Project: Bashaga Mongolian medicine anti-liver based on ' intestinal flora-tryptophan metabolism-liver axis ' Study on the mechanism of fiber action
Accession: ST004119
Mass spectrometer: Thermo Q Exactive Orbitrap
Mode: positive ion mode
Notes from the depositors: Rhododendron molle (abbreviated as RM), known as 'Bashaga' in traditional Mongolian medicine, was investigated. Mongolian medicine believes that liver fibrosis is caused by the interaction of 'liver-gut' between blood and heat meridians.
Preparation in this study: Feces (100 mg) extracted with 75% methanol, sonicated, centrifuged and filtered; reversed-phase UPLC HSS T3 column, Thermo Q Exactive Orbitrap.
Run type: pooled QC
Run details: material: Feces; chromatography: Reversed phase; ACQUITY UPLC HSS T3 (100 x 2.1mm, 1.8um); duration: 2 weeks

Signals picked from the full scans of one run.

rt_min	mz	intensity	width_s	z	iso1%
7.58	661.4050	1.9e5	24	-	-
7.58	243.2110	1.8e5	24	-	-
7.61	371.2794	6.2e5	22	-	-
7.61	229.1437	2.2e5	9	-	-
7.65	319.0964	4.7e5	9	-	-
7.65	320.1049	4.7e5	9	-	-
7.65	253.1799	2.8e5	17	-	-
7.65	499.3252	2.7e5	11	-	-
7.65	278.1878	2.3e5	13	-	-
7.65	233.1538	2.0e5	9	-	-
7.65	130.1541	1.8e5	39	-	-
7.69	439.3206	1.6e6	9	1	26
7.69	554.4205	8.0e5	11	1	36
7.69	144.0657	6.8e5	11	-	-
7.69	333.2037	6.3e5	7	-	-
7.69	659.3540	5.0e5	20	1	44
7.69	502.2904	4.4e5	9	-	-
7.69	200.2277	3.8e5	30	-	-
7.69	626.3668	3.3e5	9	-	-
7.69	483.3450	3.0e5	20	-	-
7.69	411.3622	2.3e5	37	-	-
7.69	948.5373	2.2e5	22	-	-
7.69	331.2844	2.1e5	13	-	-
7.69	126.0553	1.7e5	17	-	-
7.69	481.3292	1.7e5	20	-	-
7.69	296.2666	1.6e5	13	-	-
7.72	313.2737	1.5e6	17	-	-
7.72	460.2798	6.2e5	9	1	35
7.72	321.2423	5.7e5	17	-	-
7.72	166.9833	1.6e5	130	-	-
7.76	441.3727	7.0e5	9	-	-
7.76	355.2635	5.8e5	13	-	-
7.76	385.3466	4.7e5	11	-	-
7.76	501.3036	4.2e5	9	-	-
7.76	543.2915	3.1e5	17	-	-
7.76	100.0145	1.8e5	72	-	-
7.76	393.3150	1.5e5	33	-	-
7.80	205.1589	2.2e6	11	-	-
7.80	271.2269	1.5e6	7	-	-
7.80	441.3366	1.4e6	11	1	32
7.80	177.1639	9.5e5	11	-	-
7.80	233.1900	9.3e5	15	-	-
7.80	391.3359	8.8e5	9	-	-
7.80	187.1484	7.0e5	13	-	-
7.80	201.1639	6.7e5	11	-	-
7.80	215.1795	6.5e5	11	-	-
7.80	411.3260	6.4e5	13	-	-
7.80	245.1900	6.4e5	9	-	-
7.80	337.2737	5.9e5	13	1	28
7.80	423.3260	5.3e5	15	-	-
7.80	225.2213	4.0e5	11	-	-
7.80	247.2059	4.0e5	7	-	-
7.80	313.2525	3.9e5	7	-	-
7.80	473.3087	3.6e5	11	-	-
7.80	145.1013	3.5e5	11	-	-
7.80	217.1953	3.4e5	11	-	-
7.80	327.2682	2.9e5	11	-	-
7.80	253.2164	2.8e5	11	-	-
7.80	177.1276	2.3e5	13	-	-
7.80	273.2215	1.7e5	13	-	-
7.83	544.3377	1.3e6	9	1	26
7.83	193.1590	1.3e6	9	1	13
7.83	189.1640	8.6e5	11	-	-
7.83	485.3625	8.5e5	9	-	-
7.83	175.1484	8.4e5	13	-	-
7.83	237.2214	8.0e5	9	-	-
7.83	219.1744	7.3e5	13	-	-
7.83	255.2320	7.2e5	9	-	-
7.83	702.4634	7.1e5	15	1	38
7.83	221.1902	6.6e5	9	-	-
7.83	203.1797	6.0e5	13	-	-
7.83	219.2109	3.8e5	13	-	-
7.83	173.1328	3.2e5	13	-	-
7.83	159.1170	3.2e5	13	-	-
7.83	191.1795	2.4e5	13	-	-
7.83	288.6409	2.3e5	13	-	-
7.83	217.1589	1.9e5	35	-	-
7.83	205.1953	1.7e5	17	-	-
7.83	131.0858	1.6e5	30	-	-
7.87	365.2689	2.4e6	9	-	-
7.87	407.3309	9.2e5	11	1	30
7.87	359.2946	9.0e5	9	-	-
7.87	415.3033	7.8e5	9	-	-
7.87	599.3941	7.4e5	9	-	-
7.87	231.1745	5.2e5	9	-	-
7.87	221.1538	3.1e5	11	-	-
7.87	373.2738	3.0e5	28	-	-
7.87	397.3104	2.9e5	13	-	-
7.87	213.1639	2.0e5	13	-	-
7.87	223.1694	1.8e5	17	-	-
7.87	515.3355	1.8e5	26	-	-
7.87	438.3451	1.7e5	19	-	-
7.87	191.1067	1.7e5	33	-	-
7.87	326.2877	1.6e5	13	-	-
7.90	716.4423	1.9e6	11	1	41
7.90	482.3609	1.4e6	9	-	-
7.90	480.3450	1.3e6	9	-	-
7.90	337.2373	1.0e6	6	-	-
7.90	209.1538	9.2e5	15	-	-
7.90	312.3625	8.8e5	13	1	19
7.90	320.1048	8.3e5	6	-	-
7.90	259.2058	5.9e5	13	-	-
7.90	319.0966	5.3e5	11	-	-
7.90	539.3195	4.6e5	13	-	-
7.90	721.3973	4.4e5	11	-	-
7.90	351.1466	3.7e5	11	-	-
7.90	336.2536	3.6e5	11	-	-
7.90	407.3158	3.5e5	9	-	-
7.90	258.2430	3.5e5	13	-	-
7.90	429.3369	3.1e5	28	-	-
7.90	487.3406	2.6e5	11	-	-
7.90	515.3715	2.2e5	28	-	-
7.90	465.3579	2.1e5	13	-	-
7.90	719.4473	2.1e5	35	-	-
7.90	237.1850	2.0e5	9	-	-
7.90	389.2682	2.0e5	13	-	-
7.90	573.3174	2.0e5	50	-	-
7.90	447.3472	1.9e5	35	-	-
7.90	241.1952	1.8e5	22	-	-
7.90	437.3055	1.8e5	13	-	-
7.90	294.2431	1.7e5	13	-	-
7.90	301.2165	1.7e5	24	-	-
7.90	291.2320	1.6e5	11	-	-
7.94	608.4309	1.2e6	9	-	-
7.94	179.1433	1.2e6	17	-	-
7.94	267.2319	5.2e5	15	-	-
7.94	112.5183	2.7e5	54	-	-
7.94	265.1800	2.6e5	17	-	-
7.98	112.5200	6.5e5	54	-	-
7.98	440.3588	4.1e5	9	-	-
7.98	786.4476	3.9e5	30	1	44
7.98	396.3326	3.3e5	13	-	-
7.98	674.4680	3.2e5	7	-	-
7.98	110.0237	1.7e5	50	-	-
8.01	441.3002	1.5e6	11	1	28
8.01	455.3156	7.1e5	11	-	-
8.01	437.3414	5.6e5	11	-	-
8.01	399.3260	5.0e5	15	-	-
8.01	377.2694	4.8e5	9	-	-
8.01	490.2910	4.8e5	11	-	-
8.01	221.1173	3.5e5	11	-	-
8.01	471.3462	2.3e5	19	-	-
8.01	459.3105	1.7e5	24	-	-
8.01	193.0067	1.7e5	104	-	-
8.01	371.2946	1.6e5	11	-	-
8.05	396.2046	1.8e6	11	1	20
8.05	353.1775	1.4e6	11	1	23
8.05	394.2041	1.3e6	11	1	20
8.05	455.3523	1.3e6	11	1	31
8.05	207.1746	9.9e5	11	-	-
8.05	161.1326	9.6e5	11	-	-
8.05	211.1695	7.9e5	9	-	-
8.05	197.1539	7.7e5	9	-	-
8.05	149.1327	7.0e5	11	-	-
8.05	163.1483	6.9e5	11	-	-
8.05	147.1170	6.9e5	11	-	-
8.05	165.1276	6.7e5	11	-	-
8.05	225.1851	6.6e5	9	-	-
8.05	133.1014	6.3e5	11	-	-
8.05	181.1590	5.9e5	9	-	-
8.05	312.2534	5.6e5	19	-	-
8.05	183.1382	5.6e5	9	-	-
8.05	167.1433	5.4e5	9	-	-
8.05	199.1696	5.3e5	9	-	-
8.05	135.1170	5.3e5	22	-	-
8.05	111.1173	5.1e5	9	-	-
8.05	185.1539	5.1e5	9	-	-
8.05	151.1119	5.0e5	11	-	-
8.05	221.2265	4.6e5	13	-	-
8.05	169.1225	4.5e5	9	-	-
8.05	171.1382	4.3e5	9	-	-
8.05	210.1328	4.2e5	6	-	-
8.05	466.3312	4.1e5	6	-	-
8.05	121.1015	4.0e5	24	-	-
8.05	153.1277	3.7e5	11	-	-
8.05	394.1813	3.6e5	9	-	-
8.05	179.1797	3.5e5	11	-	-
8.05	143.1069	3.4e5	9	-	-
8.05	125.1328	3.4e5	11	-	-
8.05	378.2317	3.4e5	15	-	-
8.05	123.1172	3.3e5	11	-	-
8.05	109.1017	3.0e5	13	-	-
8.05	157.1226	3.0e5	6	-	-
8.05	119.0860	2.9e5	13	-	-
8.05	309.2425	2.7e5	39	-	-
8.05	155.1068	2.6e5	15	-	-
8.05	139.1119	2.5e5	13	-	-
8.05	506.3250	2.5e5	15	-	-
8.05	130.1541	2.4e5	35	-	-
8.05	137.0963	2.4e5	13	-	-
8.05	393.2070	2.1e5	9	-	-
8.05	107.0860	2.0e5	33	-	-
8.05	195.1384	1.9e5	26	-	-
8.05	239.2007	1.8e5	15	-	-
8.05	105.0704	1.8e5	11	-	-
8.05	132.0810	1.8e5	9	-	-
8.05	141.0911	1.6e5	15	-	-
8.05	125.0964	1.6e5	33	-	-
8.05	137.1327	1.6e5	9	-	-
8.08	317.2089	2.0e6	11	1	17
8.08	453.3365	6.5e5	9	-	-
8.08	249.2216	2.7e5	13	-	-
8.08	392.1730	2.0e5	13	-	-
8.12	322.2742	1.2e6	9	-	-
8.12	441.3730	5.9e5	11	-	-
8.12	586.4160	5.4e5	9	-	-
8.12	375.3257	3.7e5	9	-	-
8.12	603.4255	2.9e5	7	-	-
8.12	395.3311	1.6e5	30	-	-
8.16	423.3622	2.2e6	11	1	34
8.16	351.2508	1.7e6	15	1	18
8.16	717.3958	6.8e5	15	1	46
8.16	349.2350	4.4e5	24	-	-
8.16	389.2486	3.4e5	59	2	48
8.16	108.0233	2.8e5	109	-	-
8.16	393.3363	2.7e5	9	-	-
8.16	453.3573	2.6e5	17	-	-
8.16	418.2694	2.3e5	43	2	53
8.16	439.2457	2.1e5	9	-	-
8.16	130.5219	1.9e5	117	-	-
8.16	614.4114	1.8e5	9	-	-
8.19	409.3315	1.6e6	7	1	25
8.19	484.3424	1.3e6	7	-	-
8.19	313.2736	8.3e5	13	-	-
8.19	542.3902	8.2e5	9	-	-
8.19	312.6872	6.9e5	9	-	-
8.19	501.3559	5.9e5	20	1	32
8.19	481.2929	5.6e5	15	-	-
8.19	475.3266	5.6e5	7	-	-
8.19	391.3359	5.5e5	7	-	-
8.19	631.3587	4.1e5	26	-	-
8.19	331.2845	4.0e5	7	-	-
8.19	209.0962	2.6e5	20	-	-
8.19	203.1067	2.5e5	22	-	-
8.19	316.1834	2.4e5	26	-	-
8.19	503.3354	2.2e5	30	-	-
8.19	739.3775	2.1e5	11	-	-
8.19	461.3626	1.9e5	11	-	-
8.19	163.0755	1.6e5	20	-	-
8.19	245.1901	1.6e5	11	-	-
8.19	470.2753	1.6e5	52	-	-
8.19	161.0963	1.5e5	11	-	-
8.23	510.3554	1.3e6	9	-	-
8.23	453.3189	9.9e5	7	-	-
8.23	428.3609	8.1e5	11	-	-
8.23	391.3207	6.1e5	11	-	-
8.23	548.3710	5.4e5	9	1	43
8.23	427.2824	2.6e5	7	-	-
8.23	303.2319	1.8e5	37	-	-
8.23	431.3527	1.5e5	9	-	-
8.26	498.3639	9.8e5	11	-	-
8.26	357.2789	9.4e5	17	1	29
8.26	426.3449	8.1e5	11	-	-
8.26	478.2931	6.6e5	11	-	-
8.26	235.2057	1.7e5	15	-	-
8.26	507.3686	1.7e5	63	-	-
8.30	146.0602	1.4e6	11	-	-
8.30	497.3240	1.1e6	9	1	40
8.30	192.0657	1.0e6	9	-	-
8.30	306.2793	9.5e5	11	-	-
8.30	548.3376	6.0e5	11	1	32
8.30	508.3765	5.2e5	9	-	-
8.30	209.1901	4.6e5	7	-	-
8.30	588.3294	3.7e5	11	-	-
8.30	566.3481	3.1e5	11	-	-
8.30	174.0552	2.0e5	9	-	-
8.30	440.3243	1.7e5	22	-	-
8.34	454.3378	1.1e6	9	-	-
8.34	421.3467	7.1e5	9	-	-
8.34	123.0793	2.7e5	11	-	-
8.34	353.2682	1.6e5	11	-	-
8.37	383.2946	1.5e6	7	-	-
8.37	374.2252	8.9e5	58	-	-
8.37	369.2789	6.7e5	9	-	-
8.37	399.2720	6.2e5	9	-	-
8.37	359.2792	3.7e5	7	-	-
8.37	441.3009	2.6e5	15	-	-
8.37	760.5053	2.2e5	13	-	-
8.37	199.1807	1.7e5	83	-	-
8.41	423.3259	1.2e6	11	1	32
8.41	410.3114	1.1e6	11	1	21
8.41	177.1640	8.6e5	9	-	-
8.41	774.4843	7.8e5	15	1	36
8.41	261.2215	6.6e5	9	-	-
8.41	388.3939	6.4e5	9	-	-
8.41	319.2247	6.0e5	11	-	-
8.41	353.1619	5.7e5	7	-	-
8.41	387.2896	5.7e5	11	-	-
8.41	471.3471	3.4e5	9	-	-
8.41	247.1688	3.3e5	17	-	-
8.41	579.2925	2.4e5	11	-	-
8.41	251.1642	2.3e5	9	-	-
8.41	415.2666	2.3e5	9	-	-
8.41	391.2843	2.2e5	35	-	-
8.41	160.9838	2.1e5	26	-	-
8.41	100.0117	2.1e5	72	-	-
8.41	485.3089	1.7e5	9	-	-
8.41	271.1153	1.7e5	65	-	-
8.45	214.2167	2.0e6	9	-	-
8.45	409.3313	1.8e6	11	1	27
8.45	747.4426	6.3e5	35	-	-
8.45	844.4888	2.4e5	28	-	-
8.45	243.0026	2.0e5	43	-	-
8.48	452.3136	8.1e5	13	-	-
8.48	361.2740	6.4e5	9	-	-
8.48	359.2581	3.4e5	9	-	-
8.48	375.2530	2.2e5	9	-	-
8.52	296.2585	1.8e6	9	1	15
8.52	427.3574	1.8e6	20	-	-
8.52	515.3194	1.3e6	9	1	25
8.52	366.2852	1.1e6	9	1	25
8.52	313.2737	1.1e6	9	-	-
8.52	357.2790	8.9e5	9	-	-
8.52	267.1956	7.3e5	11	-	-
8.52	331.2843	6.3e5	9	-	-
8.52	401.2691	6.2e5	9	-	-
8.52	371.2406	4.9e5	9	-	-
8.52	422.2426	4.5e5	11	-	-
8.52	445.3679	4.3e5	11	-	-
8.52	286.2742	4.1e5	11	-	-
8.52	433.3315	3.5e5	15	-	-
8.52	499.3401	3.5e5	15	-	-
8.52	191.1068	3.1e5	11	-	-
8.52	446.3991	2.7e5	9	-	-
8.52	323.2583	2.5e5	11	-	-
8.52	151.0756	2.5e5	20	-	-
8.52	298.2743	2.1e5	13	-	-
8.56	363.2895	9.7e5	9	-	-
8.56	456.4413	3.3e5	11	-	-
8.56	305.2474	2.3e5	11	-	-
8.56	157.9887	1.5e5	35	-	-
8.59	112.5201	7.0e5	50	-	-
8.59	357.3001	5.9e5	9	-	-
8.59	203.9713	2.6e5	41	-	-
8.59	453.3359	1.8e5	15	-	-
8.63	344.2797	2.3e6	9	-	-
8.63	338.2690	1.8e6	9	-	-
8.63	353.1623	1.5e6	9	-	-
8.63	303.1808	1.4e6	6	-	-
8.63	261.2215	1.2e6	9	-	-
8.63	121.0288	1.1e6	11	-	-
8.63	392.1883	9.0e5	13	-	-
8.63	432.3147	8.5e5	6	-	-
8.63	345.2042	8.4e5	17	2	29
8.63	200.2471	7.1e5	76	-	-
8.63	200.2275	6.4e5	99	-	-
8.63	301.1411	6.4e5	11	-	-
8.63	394.1887	6.1e5	9	-	-
8.63	355.1578	6.0e5	13	-	-
8.63	541.3349	5.6e5	9	-	-
8.63	775.4379	5.6e5	22	1	52
8.63	411.3629	4.9e5	20	1	33
8.63	212.1435	4.4e5	11	-	-
8.63	251.2371	3.7e5	9	-	-
8.63	282.9105	3.6e5	56	-	-
8.63	413.3416	3.4e5	11	-	-
8.63	267.2683	3.4e5	13	-	-
8.63	130.1542	2.9e5	39	-	-
8.63	117.9599	2.9e5	139	-	-
8.63	251.2006	2.4e5	9	-	-
8.63	102.1283	2.2e5	91	-	-
8.63	179.9858	2.0e5	30	-	-
8.63	331.2634	1.9e5	15	-	-
8.63	163.9908	1.9e5	30	-	-
8.63	419.3519	1.8e5	17	-	-
8.63	307.2269	1.8e5	17	-	-
8.63	114.1281	1.7e5	59	-	-
8.63	110.5190	1.7e5	20	-	-
8.63	307.2632	1.6e5	13	-	-
8.63	431.3156	1.6e5	9	-	-
8.66	409.3466	1.8e6	9	-	-
8.66	398.2201	1.5e6	6	-	-
8.66	149.1327	1.2e6	13	-	-
8.66	163.1483	1.0e6	9	-	-
8.66	649.4652	1.0e6	13	-	-
8.66	647.4494	9.6e5	9	-	-
8.66	396.2197	7.9e5	9	-	-
8.66	135.1171	7.5e5	11	-	-
8.66	181.1590	6.9e5	9	-	-
8.66	213.1851	6.5e5	6	-	-
8.66	487.3762	6.2e5	9	-	-
8.66	191.1796	6.1e5	13	-	-
8.66	263.2007	5.7e5	13	-	-
8.66	195.1747	5.7e5	6	-	-
8.66	249.1851	5.6e5	11	-	-
8.66	199.1696	5.6e5	9	-	-
8.66	227.2006	5.4e5	9	-	-
8.66	209.1901	5.1e5	11	-	-
8.66	195.1384	5.1e5	9	-	-
8.66	185.1540	4.9e5	9	-	-
8.66	153.1276	4.8e5	9	-	-
8.66	301.2738	4.5e5	9	-	-
8.66	476.3462	4.4e5	6	-	-
8.66	645.4330	4.4e5	11	-	-
8.66	205.1590	4.2e5	9	-	-
8.66	223.1695	3.5e5	9	-	-
8.66	233.1901	3.2e5	9	-	-
8.66	473.3630	2.6e5	15	-	-
8.66	690.4034	2.2e5	22	-	-
8.66	221.1538	2.1e5	13	-	-
